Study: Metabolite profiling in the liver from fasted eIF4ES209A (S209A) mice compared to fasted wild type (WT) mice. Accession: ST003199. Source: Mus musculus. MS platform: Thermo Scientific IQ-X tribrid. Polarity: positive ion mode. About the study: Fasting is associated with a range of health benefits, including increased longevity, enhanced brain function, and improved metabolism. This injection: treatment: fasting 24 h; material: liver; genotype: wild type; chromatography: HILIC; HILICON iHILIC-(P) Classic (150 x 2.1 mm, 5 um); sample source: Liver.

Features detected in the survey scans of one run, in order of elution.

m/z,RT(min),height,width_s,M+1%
728.316,10.35,9.1e4,31,-
184.090,10.35,8.4e4,13,-
204.148,10.35,7.6e4,13,-
191.082,10.35,6.7e4,20,-
190.098,10.35,6.7e4,19,-
904.205,10.35,6.6e4,28,-
810.459,10.35,6.0e4,6,-
405.010,10.35,5.5e4,6,-
870.679,10.35,5.4e4,11,-
189.114,10.35,5.1e4,154,-
123.057,10.35,4.4e4,24,-
193.097,10.35,4.0e4,14,-
309.166,10.37,3.8e5,16,13
177.102,10.37,3.0e5,19,9
190.108,10.37,1.8e5,100,-
388.191,10.37,5.1e4,17,-
333.170,10.37,4.2e4,44,-
370.247,10.37,4.2e4,84,-
775.212,10.40,1.3e5,9,41
870.605,10.40,1.1e5,14,-
870.493,10.40,1.0e5,9,-
940.173,10.40,8.5e4,17,-
810.356,10.40,5.7e4,20,-
979.054,10.40,5.3e4,11,-
870.754,10.40,4.8e4,25,-
810.738,10.40,4.7e4,33,-
301.153,10.45,3.9e5,9,12
903.935,10.45,1.2e5,24,-
783.444,10.45,8.2e4,20,-
758.335,10.45,7.1e4,30,-
904.282,10.45,5.3e4,16,-
758.271,10.45,5.2e4,24,-
873.676,10.45,4.3e4,31,-
224.151,10.45,3.9e4,97,-
839.513,10.48,1.0e5,9,36
728.232,10.48,1.0e5,30,-
903.974,10.48,7.5e4,8,-
101.071,10.50,1.2e5,154,-
205.155,10.50,1.1e5,13,-
310.188,10.50,9.5e4,9,-
903.821,10.50,9.4e4,24,-
758.368,10.50,7.0e4,16,-
364.204,10.50,5.5e4,8,-
728.149,10.53,9.6e4,24,-
627.202,10.53,8.5e4,11,-
328.058,10.53,7.6e4,9,-
991.922,10.53,7.5e4,22,-
904.167,10.53,6.4e4,28,-
498.285,10.53,5.1e4,13,89
129.102,10.53,5.0e4,16,-
826.519,10.56,5.0e4,14,-
103.087,10.58,1.3e5,11,-
728.065,10.58,1.1e5,25,-
198.209,10.58,4.6e4,91,-
827.103,10.61,1.9e5,19,-
901.838,10.61,1.9e5,24,-
827.270,10.61,9.9e4,27,-
794.435,10.61,7.7e4,17,-
992.020,10.61,7.5e4,25,-
794.253,10.61,7.4e4,16,-
330.074,10.61,6.4e4,42,-
794.527,10.61,6.1e4,17,-
300.048,10.61,5.4e4,8,-
873.576,10.61,5.1e4,17,-
873.776,10.61,4.9e4,24,-
76.076,10.61,4.2e4,30,-
826.936,10.63,3.8e5,25,-
826.853,10.63,3.8e5,24,-
763.481,10.63,3.2e5,27,-
826.769,10.63,3.2e5,22,-
763.326,10.63,3.1e5,27,-
763.403,10.63,3.1e5,27,-
826.686,10.63,2.4e5,20,75
763.558,10.63,2.2e5,28,-
708.947,10.63,2.2e5,22,-
902.020,10.63,2.1e5,22,-
763.172,10.63,2.1e5,33,-
709.018,10.63,2.0e5,20,-
902.203,10.63,1.4e5,24,-
763.712,10.63,1.1e5,31,-
839.369,10.63,1.0e5,14,-
794.343,10.63,1.0e5,22,-
902.294,10.63,9.2e4,27,-
901.656,10.63,8.0e4,25,-
992.122,10.63,7.0e4,35,-
902.385,10.63,5.9e4,35,-
903.743,10.63,5.6e4,47,-
991.820,10.63,4.7e4,24,-
763.018,10.63,4.4e4,27,-
405.201,10.63,4.2e4,42,-
939.850,10.63,4.0e4,13,-
902.112,10.66,2.0e5,22,-
708.804,10.66,2.0e5,30,-
708.732,10.66,1.2e5,31,-
708.660,10.66,8.6e4,16,-
870.383,10.66,7.4e4,17,-
783.645,10.66,7.1e4,28,-
727.982,10.66,5.7e4,22,96
794.161,10.66,5.5e4,24,-
151.626,10.69,4.4e5,9,14
